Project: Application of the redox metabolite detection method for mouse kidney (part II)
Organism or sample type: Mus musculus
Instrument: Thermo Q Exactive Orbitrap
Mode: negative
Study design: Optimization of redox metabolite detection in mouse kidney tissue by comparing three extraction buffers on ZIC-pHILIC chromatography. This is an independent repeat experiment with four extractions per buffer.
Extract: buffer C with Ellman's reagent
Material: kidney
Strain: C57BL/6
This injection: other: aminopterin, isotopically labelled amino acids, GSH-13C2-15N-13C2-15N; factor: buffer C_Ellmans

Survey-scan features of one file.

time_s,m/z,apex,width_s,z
416,215.067,8.0e4,21,-
417,173.057,1.7e5,16,-
417,233.078,1.6e5,15,-
417,305.029,1.2e5,12,-
418,345.023,7.5e5,16,1
419,76.970,5.7e5,7,-
419,174.978,2.3e5,16,-
419,214.970,7.9e4,15,-
420,171.103,6.0e5,21,1
420,143.046,1.1e5,22,-
420,141.092,9.3e4,37,-
422,93.035,2.1e5,172,-
423,317.975,1.8e5,16,-
423,175.072,1.6e5,15,-
423,285.998,1.6e5,18,-
423,275.041,7.4e4,18,-
423,298.914,7.4e4,22,-
423,255.032,6.5e4,6,-
425,122.968,2.5e5,79,-
425,168.078,2.4e5,21,-
425,122.086,2.4e5,18,-
425,302.161,1.4e5,15,1
425,255.019,1.2e5,40,1
425,228.932,1.1e5,28,-
425,132.067,7.6e4,13,-
425,298.093,7.4e4,15,-
426,287.993,6.5e4,17,-
428,188.939,1.7e5,42,-
428,215.092,8.9e4,39,-
428,159.066,7.6e4,25,-
428,138.942,6.5e4,42,-
429,348.963,8.3e5,19,1
429,172.958,4.0e5,60,-
429,229.959,2.4e5,22,-
429,177.041,1.4e5,25,-
431,96.977,2.9e5,7,-
431,185.969,1.1e5,21,-
431,156.943,1.0e5,63,-
431,204.913,7.9e4,42,-
431,183.103,6.6e4,9,-
432,242.080,3.0e5,15,1
432,632.175,2.6e5,110,-
432,154.947,9.2e4,21,-
432,279.036,8.5e4,18,-
432,276.932,6.7e4,21,-
434,261.061,4.0e5,28,-
434,127.999,1.4e5,64,-
434,349.151,1.3e5,14,1
434,426.937,1.2e5,3,-
434,198.954,9.9e4,73,-
434,302.055,6.5e4,12,-
435,297.047,4.0e5,21,-
435,179.056,2.0e5,22,-
435,174.072,1.1e5,18,-
435,258.921,9.8e4,50,-
435,119.050,8.5e4,67,-
435,322.998,7.6e4,18,-
435,87.131,7.6e4,15,-
435,313.004,6.9e4,21,-
437,130.023,2.8e5,28,-
437,254.034,2.0e5,33,-
437,105.936,1.8e5,97,-
437,74.994,7.4e4,13,-
437,189.077,6.6e4,13,-
438,392.073,8.6e5,15,2
438,394.057,4.4e5,42,-
438,219.032,3.1e5,13,-
438,455.098,2.8e5,15,1
438,460.900,2.5e5,86,-
438,208.993,2.0e5,16,-
438,806.136,1.9e5,15,1
438,304.981,1.6e5,18,-
438,437.087,1.4e5,15,1
438,300.040,1.1e5,47,-
438,390.982,9.0e4,13,-
438,447.018,8.1e4,12,-
440,114.056,8.0e5,9,-
440,293.702,5.9e5,13,3
440,883.125,3.7e5,15,1
440,684.130,7.8e4,13,1
440,171.030,7.7e4,27,-
441,366.997,8.8e5,21,1
441,441.558,7.4e5,14,2
441,392.150,5.0e5,15,1
441,426.937,3.4e5,3,-
441,178.992,1.8e5,6,-
441,151.996,1.7e5,6,-
441,207.034,1.4e5,24,-
441,148.994,1.4e5,6,-
441,305.032,1.2e5,15,-
441,415.009,1.0e5,4,1
441,286.970,9.9e4,13,1
441,321.047,9.3e4,43,-
441,346.056,7.5e4,19,-
441,122.976,7.2e4,43,-
441,218.035,7.1e4,12,-
442,265.073,7.8e4,12,-
443,162.041,3.0e5,49,-
443,275.002,2.6e5,22,-
443,218.031,2.1e5,52,-
